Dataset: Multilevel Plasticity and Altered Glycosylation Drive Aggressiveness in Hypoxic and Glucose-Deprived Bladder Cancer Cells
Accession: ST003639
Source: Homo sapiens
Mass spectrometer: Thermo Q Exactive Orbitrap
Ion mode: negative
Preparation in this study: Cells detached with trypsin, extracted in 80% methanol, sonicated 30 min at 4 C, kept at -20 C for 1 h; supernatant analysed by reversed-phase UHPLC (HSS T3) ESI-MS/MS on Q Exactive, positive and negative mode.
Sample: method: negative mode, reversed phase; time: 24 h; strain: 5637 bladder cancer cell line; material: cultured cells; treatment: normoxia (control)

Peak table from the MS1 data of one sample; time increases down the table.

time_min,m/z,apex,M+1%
8.09,185.1545,2.0e5,-
8.09,315.1137,1.9e5,-
8.09,502.2958,1.1e5,-
8.09,202.0090,5.8e4,-
8.09,84.9896,4.1e4,-
8.11,608.2543,1.0e5,-
8.11,117.0195,5.3e4,-
8.11,173.8855,4.9e4,-
8.13,243.1971,1.7e5,-
8.13,566.2439,1.3e5,-
8.13,504.2730,9.5e4,-
8.13,146.9714,6.1e4,-
8.13,886.5569,5.4e4,-
8.15,271.2288,5.8e5,15
8.15,169.8736,1.8e5,-
8.15,137.0349,4.4e4,-
8.18,556.3194,5.8e5,29
8.18,343.2289,4.8e5,22
8.18,696.3070,2.2e5,38
8.18,634.3361,1.9e5,-
8.18,182.9798,9.3e4,-
8.18,114.0011,7.6e4,-
8.20,506.3269,1.2e5,-
8.20,182.8370,5.0e4,-
8.22,526.3533,4.8e5,24
8.22,257.2129,7.5e4,-
8.22,724.5290,4.7e4,-
8.22,394.9320,4.0e4,-
8.24,319.2288,5.3e5,24
8.24,129.9750,3.8e5,-
8.24,125.8833,1.4e5,-
8.24,748.5278,1.1e5,-
8.24,766.5432,5.3e4,-
8.24,173.9573,4.4e4,-
8.24,281.2494,4.1e4,-
8.27,257.8199,2.8e5,-
8.27,207.8368,2.0e5,-
8.27,528.3113,2.0e5,-
8.27,205.8397,1.8e5,-
8.27,209.8338,6.3e4,-
8.27,854.5947,5.7e4,-
8.27,113.0235,5.0e4,-
8.29,554.3479,7.4e4,-
8.29,541.3274,5.3e4,-
8.29,161.9478,4.0e4,-
8.31,524.3374,4.9e5,24
8.31,295.1308,3.1e5,-
8.31,255.8228,3.1e5,-
8.31,148.9696,1.2e5,-
8.31,199.8050,8.5e4,-
8.31,147.9622,7.2e4,-
8.31,762.5688,5.1e4,-
8.31,129.0913,4.3e4,-
8.33,195.8108,1.2e5,-
8.33,112.9887,6.1e4,-
8.33,193.9594,5.3e4,-
8.36,742.5422,3.0e5,46
8.36,716.5265,2.2e5,-
8.36,197.8079,1.7e5,-
8.36,832.6072,1.0e5,-
8.36,259.8170,1.0e5,-
8.36,790.5998,7.2e4,-
8.36,826.5637,6.4e4,-
8.36,226.9976,4.5e4,-
8.36,130.9962,4.1e4,-
8.38,249.1498,1.2e5,-
8.38,313.2397,9.6e4,-
8.38,247.1710,9.5e4,-
8.38,280.9838,6.3e4,-
8.38,79.9562,4.2e4,-
8.40,466.2955,1.5e5,-
8.40,474.9649,9.2e4,-
8.40,291.1613,8.9e4,-
8.40,537.3693,8.1e4,-
8.40,276.9248,5.0e4,-
8.42,159.8447,2.2e5,-
8.42,146.0240,4.6e4,-
8.42,249.9055,4.3e4,-
8.45,345.2446,5.8e5,22
8.45,462.3007,5.8e5,21
8.45,173.9259,2.1e5,-
8.45,717.5301,9.5e4,-
8.45,209.8705,8.0e4,-
8.45,155.0206,8.0e4,-
8.45,435.2728,6.6e4,-
8.45,744.5532,6.0e4,-
8.45,117.0187,5.6e4,-
8.45,319.1925,5.3e4,-
8.45,75.0076,4.7e4,-
8.45,137.9092,4.3e4,-
8.45,356.9259,4.2e4,-
8.47,277.1454,5.1e5,15
8.47,223.0287,5.0e4,-
8.47,167.9366,4.5e4,-
8.47,211.0979,4.1e4,-
8.49,146.9613,4.4e5,-
8.49,321.2445,1.1e5,-
8.49,700.5313,6.6e4,-
8.49,194.9565,5.1e4,-
8.49,200.9047,5.0e4,-
